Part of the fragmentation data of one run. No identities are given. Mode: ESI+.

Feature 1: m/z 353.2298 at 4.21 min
Mass	353.2301	351.2002	253.1556	290.0782	105.0362	167.0691	250.9568	235.1183	119.0802	325.0883	245.1277	309.0995	175.1151	184.0890	255.0856	351.2471	193.1147	193.0810	336.1917	271.0542	169.0856	183.0942	232.2085	99.0813	248.1577	275.1331	331.0591	268.1161	341.0599	326.1731	187.0481	333.1990	183.1116	184.9505	189.1111	209.0526
INTENSITY	100	34	21	20	17	15	15	14	13	13	12	12	12	12	12	12	11	11	11	11	10	10	10	10	10	9	9	9	9	8	8	8	7	7	7	7

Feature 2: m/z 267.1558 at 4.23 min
Mass	267.1554	221.0836	249.1461	247.1812	250.1450	185.0990	209.1795	205.2051	243.0664	251.0893	122.9955	175.1425	219.0635	180.0872	219.9903	264.1923	249.0835	207.1283
INTENSITY	100	11	9	8	8	7	5	5	5	5	5	4	4	3	3	3	3	2

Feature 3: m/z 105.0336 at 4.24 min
Mass	105.0312	89.8605
INTENSITY	100	2

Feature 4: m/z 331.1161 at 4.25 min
Mass	331.1156	149.0533	83.0514	123.0839	150.0724	259.2120	125.0845	156.1092	107.0853	225.1421	231.0987	161.0869	175.1156	231.2034	315.1147	169.0533	169.1224	123.0638	329.2867	301.0691	148.9855	328.8077	263.1319	291.1550	315.1882	314.2206	320.1058	105.0324	221.0737	255.1420	277.2139	285.0619	329.1930	183.0867	144.1088	313.2038
INTENSITY	100	10	2	2	2	2	2	2	2	2	2	2	2	2	2	1	1	1	1	1	1	1	1	1	1	1	1	1	1	1	1	1	1	1	1	1

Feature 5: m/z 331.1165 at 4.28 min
Mass	331.1177	149.0584	177.0914	106.0358	178.1002	195.0995	97.0612	177.0409	141.0920	127.0810	150.0665	231.0884	284.1545	294.1838	295.2313	178.0717	237.1816	141.0661	315.1093	314.2497	315.1511	97.1083	95.0856	181.1266	275.1597	153.1322	307.2079	161.9561	267.2087	179.0891	329.2097	269.1466	105.0398	224.1635	267.0757	211.0604
INTENSITY	100	44	30	9	9	7	5	5	5	5	5	5	5	5	5	4	4	4	4	4	4	4	4	4	3	3	3	3	3	3	3	3	3	3	3	3

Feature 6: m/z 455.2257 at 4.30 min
Mass	453.2499	267.1209	211.0934	435.2163	437.1950	453.1776	125.0633	213.1115	93.0674	155.1163	299.1469	353.2204	234.0636	239.1277	169.0480	167.0741	337.1842	99.0438	233.0710	167.0913	255.1553	259.0144	283.1513	160.0607	257.2600	411.3676	110.0694	417.2136	235.0904	436.2489	171.0994	217.1299	452.3258	409.2379	223.1202	319.1946
INTENSITY	100	82	76	68	66	62	56	56	48	48	47	47	46	46	43	42	40	40	38	37	37	36	35	34	34	34	34	34	33	33	32	32	32	30	28	28

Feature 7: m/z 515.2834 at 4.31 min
Mass	515.2843	513.1806	143.1044	513.2148	261.1081	239.1755	194.0997	137.0957	274.1136	128.1156	144.1098	197.0190	512.2364	173.0624	143.0870	337.2021	141.1299	184.1069	313.2373	279.1064	303.2035	338.1183	301.1125	105.0149	245.1168	219.1326	126.0592	250.0519	357.2149	512.3177	207.0977	263.0835	223.0183	455.2822	499.1978	507.4693
INTENSITY	100	6	4	4	4	4	4	4	4	3	3	3	3	3	3	3	3	3	3	3	3	3	3	3	3	3	3	3	2	2	2	2	2	2	2	2

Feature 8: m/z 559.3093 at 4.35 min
Mass	559.3126	261.1076	337.0922	211.1340	349.1977	262.1203	540.3759	269.0732	557.2756	167.0590	315.2065	557.3229	403.2162	143.1102	540.3184	173.0744	227.1730	366.1595	322.1501	144.1067	233.0633	324.0833	347.1679	539.3116	542.3240	275.0356	303.0984	351.1277	220.1550	307.1881	311.0833	323.1452	379.2233	401.2428	471.1892	543.2334
INTENSITY	100	10	8	5	5	4	4	4	3	3	3	3	3	3	3	3	3	3	3	3	3	3	3	2	2	2	2	2	2	2	2	2	2	2	2	2

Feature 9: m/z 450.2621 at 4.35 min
Mass	245.1394	227.1203	415.2044	189.1159	415.2406	415.1786	450.2568	275.1131	233.0890	375.2119	433.2428	133.0886	448.2113	347.0935	291.1783	109.0603	180.0370	279.1209	389.1562	448.2910	211.1142	416.2153	183.0807	327.1378	313.1461	289.1429	393.1487	149.0618	338.1166	165.0951	181.1110	199.1067	351.1313	89.0573	234.0712	271.1376
INTENSITY	100	48	39	37	34	33	32	28	27	24	24	22	20	20	20	19	19	19	19	19	19	19	18	18	18	18	17	16	16	16	16	16	16	16	15	15

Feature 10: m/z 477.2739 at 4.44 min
Mass	98.9854	239.1419	477.2777	475.2605	116.9952	475.2174
INTENSITY	100	24	8	7	6	5

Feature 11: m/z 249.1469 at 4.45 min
Mass	249.1504	239.1185	195.0389	197.0050	215.0288	145.1048	231.0736	233.1330	246.1162	97.1027	104.9907	221.0883	177.7803
INTENSITY	100	9	8	8	7	6	5	5	5	5	5	4	3

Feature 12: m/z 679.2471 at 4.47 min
Mass	365.1344	337.1057	338.1100	366.1421	351.2084	367.1536
INTENSITY	100	58	20	13	5	4

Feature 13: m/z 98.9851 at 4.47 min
Mass	98.9847	99.0113
INTENSITY	100	14

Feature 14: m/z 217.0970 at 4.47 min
Mass	105.0327	177.0897	147.9904	195.0385	157.0640	191.1776	179.0157	190.9613	141.0577
INTENSITY	100	68	53	35	29	25	22	22	21

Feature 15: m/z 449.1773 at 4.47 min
Mass	449.1738	447.2347	365.1321	307.2175	337.0687	331.1527	415.2198	165.0542	227.1652	236.1635	316.1680	285.0885	416.1224	143.0971	315.2076	162.0621	418.2274	239.1265	251.1658	193.1174	297.0517	375.2231	239.1090	252.1643	371.1763	249.1153	290.0658	309.7752	161.1201	167.1038	271.1217	209.0836	277.1229	194.1132	267.1250	375.1430
INTENSITY	100	20	6	5	5	4	4	4	4	4	4	4	4	4	4	4	4	4	4	4	3	3	3	3	3	3	3	3	3	3	3	3	3	3	3	3

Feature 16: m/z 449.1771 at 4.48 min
Mass	449.1789	447.2721	447.2253	333.0873	429.2468	432.2874	447.1722	227.1095	260.1733	93.0549	259.1445	229.1372	233.0757	403.1545	363.2210	111.0069	223.1420	171.0571	267.1426	228.0624	183.1276	306.1805	139.0394	193.1149	235.1021	262.0836	243.1519	245.0818	247.1018	261.0771	375.2956	430.0137	351.2002	200.0954	211.0938	282.3352
INTENSITY	100	8	8	7	4	4	4	4	4	4	3	3	3	3	3	3	3	3	3	3	2	2	2	2	2	2	2	2	2	2	2	2	2	2	2	2

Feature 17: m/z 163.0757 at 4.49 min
Mass	163.0772	105.0314
INTENSITY	100	12

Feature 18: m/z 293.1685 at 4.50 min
Mass	235.1266	275.2085	285.0701	247.1572	195.1553	191.1185	239.1476	193.0369	275.1604	274.1738	183.0966	178.0961	214.0591	215.0155	241.0250	184.0998	277.1736	161.0890	291.1666	159.1228	214.9873	291.1996	197.1413	183.1389	248.1830
INTENSITY	100	76	61	55	51	48	48	47	47	46	45	43	43	43	42	41	40	37	33	32	29	24	21	16	15

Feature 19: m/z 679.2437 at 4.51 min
Mass	365.1316	337.1031	366.1390	338.1064	365.0475	367.1472	365.1848	351.2075
INTENSITY	100	60	37	17	6	5	5	5

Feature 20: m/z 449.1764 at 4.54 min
Mass	449.1768	447.2307	229.0521	245.1404	233.0768	225.1252	273.1187	447.2769	205.1327	293.0701	351.1960	259.1201	227.1171	389.1919	327.1243	333.1747	249.0513	430.2267	97.0897	259.1581	334.0968	287.2224	386.1955	257.0580	447.1704	278.1826	227.1960	265.1014	291.2005	429.2742	262.1050	285.1514	181.0840	223.1241	267.0969	293.2108
INTENSITY	100	17	7	7	6	5	5	4	4	4	4	4	4	4	4	4	3	3	3	3	3	3	3	3	3	3	3	3	3	3	3	3	3	3	3	3

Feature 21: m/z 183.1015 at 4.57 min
Mass	165.0890	149.1198	121.1007	97.9668	159.9615	159.9745	99.0494	159.8983
INTENSITY	100	77	70	57	57	54	46	41

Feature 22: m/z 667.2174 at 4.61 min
Mass	353.0984	337.1073	354.1055	338.1034	335.1833
INTENSITY	100	62	20	10	5

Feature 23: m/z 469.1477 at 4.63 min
Mass	469.1538	261.1119	467.2320	233.0748	107.0866	122.0938	233.0515	161.0990	167.0628	269.1840	466.2153	215.0262	339.1486	371.2040	433.3073	109.0146	454.3166	142.0360	286.2110	349.2442	407.3305	183.0696	167.1474	88.1155	272.1606	385.1750	335.1760	340.2134	277.0649	451.3015	331.2083	467.1613	425.2257	466.2649	356.2182	435.2276
INTENSITY	100	34	31	27	12	12	12	11	10	9	9	9	9	9	9	8	8	8	8	8	8	8	7	7	7	7	7	7	7	7	7	7	7	7	6	6

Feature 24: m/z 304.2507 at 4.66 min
Mass	198.1798	304.2520	267.0607	97.0668	199.1790	177.0076	173.1188	221.1949	175.0974	267.1230	301.1722	266.1750	245.0385	281.0276	110.9537	269.1114	211.0620	287.2185	217.0853	189.0912	143.0821
INTENSITY	100	28	17	16	14	14	13	13	12	12	12	11	11	10	9	9	9	8	6	4	4

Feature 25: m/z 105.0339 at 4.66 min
Mass	105.0365	105.1821
INTENSITY	100	5

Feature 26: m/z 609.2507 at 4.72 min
Mass	609.2511	549.2283	337.1131	550.2205	227.1379	489.2178	365.1440	430.1956	169.1053	490.2141	607.3372	490.1742	361.2021	366.1445	338.0912	447.0999	295.0953	194.1063	257.2163	185.1316	310.1930	197.0161	369.0398	467.2105	607.3765	287.1613	310.1383	309.0985	184.1275	357.1627	365.1166	369.1306	166.0927	409.1454	429.1718	243.1401
INTENSITY	100	20	11	11	9	8	8	7	6	6	6	5	5	5	4	4	4	4	4	4	4	4	4	4	4	4	4	4	3	3	3	3	3	3	3	3

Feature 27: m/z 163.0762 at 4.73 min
Mass	105.0333	135.0738
INTENSITY	100	19

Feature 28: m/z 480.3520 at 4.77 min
Mass	198.1855	480.3495	199.1886	326.2216
INTENSITY	100	42	10	6

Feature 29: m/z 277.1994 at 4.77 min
Mass	171.1366	172.1410	261.1802	189.0304	211.0891	232.1444	236.1665	233.1259	91.0229	260.1586	95.0862	249.0240
INTENSITY	100	19	8	6	5	5	5	5	4	4	4	4

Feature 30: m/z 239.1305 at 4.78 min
Mass	163.0764	105.0341	164.0729	239.1302	235.0751	197.0047	98.9812	83.0455	180.1702	217.0705	99.0656	122.1102	166.1724	201.0699	163.0389	141.0842	173.1221
INTENSITY	100	39	24	18	15	15	13	12	12	11	11	11	10	9	9	9	9

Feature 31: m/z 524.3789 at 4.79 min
Mass	198.1846	524.3778	241.1758	198.1496	199.1968	199.1645	522.2753	133.0860	99.0407	521.2539	337.0957	261.1105	370.2339	149.1078	281.1683	319.1651	351.1424	241.0854	245.0507	306.9917	209.0520	308.0839	337.0682	498.5003	149.0486	365.1290	223.1338	281.1521
INTENSITY	100	46	11	10	10	9	9	8	8	6	6	6	6	5	5	5	5	5	5	5	4	4	4	4	4	4	4	4

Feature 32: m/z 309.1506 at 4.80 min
Mass	309.1535	191.1120	263.0747	291.1995	293.1620	172.1389	293.2041	259.2065	133.0603	236.0886	143.1113	307.1005	235.0691	307.2403	257.1566	267.1013	162.0630	171.0844	208.0726	145.1064	219.1319	238.0969	292.2066	165.0781	307.0481	105.0661	209.1473	251.0744	307.1966	210.1122	275.1389	167.0742	213.1316	212.0379	277.1810	263.7987
INTENSITY	100	29	24	23	19	16	16	15	14	14	14	14	13	13	12	12	11	11	11	11	11	11	11	11	11	11	11	11	11	10	10	9	9	9	9	9

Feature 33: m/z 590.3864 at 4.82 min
Mass	590.3824	337.1081	227.1329	366.1355	347.1916	407.2073	335.1894	280.0865	347.1570	179.1123	245.1574	261.1655	381.2329	267.0551	346.1821	370.1188	261.1147	535.1956	131.0741	277.1813	379.1659	211.0592	297.1934	195.0997	209.0780	528.2519	235.1770	292.2050	269.1234	345.1778	353.1800	191.0562	588.1964	143.1004	177.1286	247.0215
INTENSITY	100	13	10	7	7	7	7	7	7	6	6	6	6	6	6	6	6	6	6	6	6	6	6	5	5	5	5	5	5	5	5	5	5	5	5	5

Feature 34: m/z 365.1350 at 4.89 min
Mass	365.1369	171.1376	173.1462	89.0640
INTENSITY	100	88	5	5

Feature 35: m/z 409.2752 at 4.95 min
Mass	171.1376	172.1370	198.1891	407.2363	99.0478	407.1967	207.0392	351.2214	311.1560	196.1716	407.0292	305.1075	185.0907	249.1004	123.0138	215.1042	234.1471	277.0409	123.0479	249.1493	135.0808	329.2060	289.1404	358.2855	359.2452	373.2056	181.0474	373.1187	170.9647	333.2671	143.1042	170.0285	193.0800	285.2147	394.2688	262.1528
INTENSITY	100	26	26	24	23	23	20	20	19	19	18	16	16	15	14	14	14	14	14	13	12	12	12	12	12	12	11	11	10	9	9	8	8	8	7	6

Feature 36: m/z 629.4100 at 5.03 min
Mass	171.1367	629.4083	627.2646	172.1430	133.0854	337.1061	171.0918	319.1883	303.2171	177.1142	627.3743
INTENSITY	100	16	16	14	10	8	7	5	5	5	4

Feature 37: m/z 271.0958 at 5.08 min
Mass	167.0360	149.0613	266.0809	155.1138	269.2182	250.0770	123.1016	227.0520	167.0142	229.2215	137.1316	245.1724	254.1669	253.1431	197.1303	251.1109	209.1013	251.1520	211.0289	131.0463	168.0320	90.9655	269.1205	204.0771
INTENSITY	100	38	33	30	29	29	28	27	25	22	21	20	19	18	17	17	17	16	16	15	15	14	13	8

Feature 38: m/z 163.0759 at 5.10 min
Mass	163.0777	105.0223	106.0355	105.0380
INTENSITY	100	12	10	8

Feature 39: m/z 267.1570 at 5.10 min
Mass	267.1579	217.0532	251.1554	199.0551	225.1195	250.1548	240.0562	263.0701	195.0947	228.1254	240.1165	249.1418
INTENSITY	100	8	8	8	8	7	7	6	5	5	4	3

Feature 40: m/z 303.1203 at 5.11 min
Mass	303.1225	133.0658	238.9895	229.1610	287.1854	131.0028	211.2058	233.0896	284.2388	149.0592	283.0571	216.0216	236.0710	283.1238	92.0436	221.2022	240.7871
INTENSITY	100	22	21	18	17	16	16	16	15	14	13	13	11	7	6	6	5

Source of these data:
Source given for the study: environmental samples
Instrument: maXis
Setting: temperate forest facility
Treatment: cadaver decomposition
Method: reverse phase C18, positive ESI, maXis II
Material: soil swab near human cadaver
Study: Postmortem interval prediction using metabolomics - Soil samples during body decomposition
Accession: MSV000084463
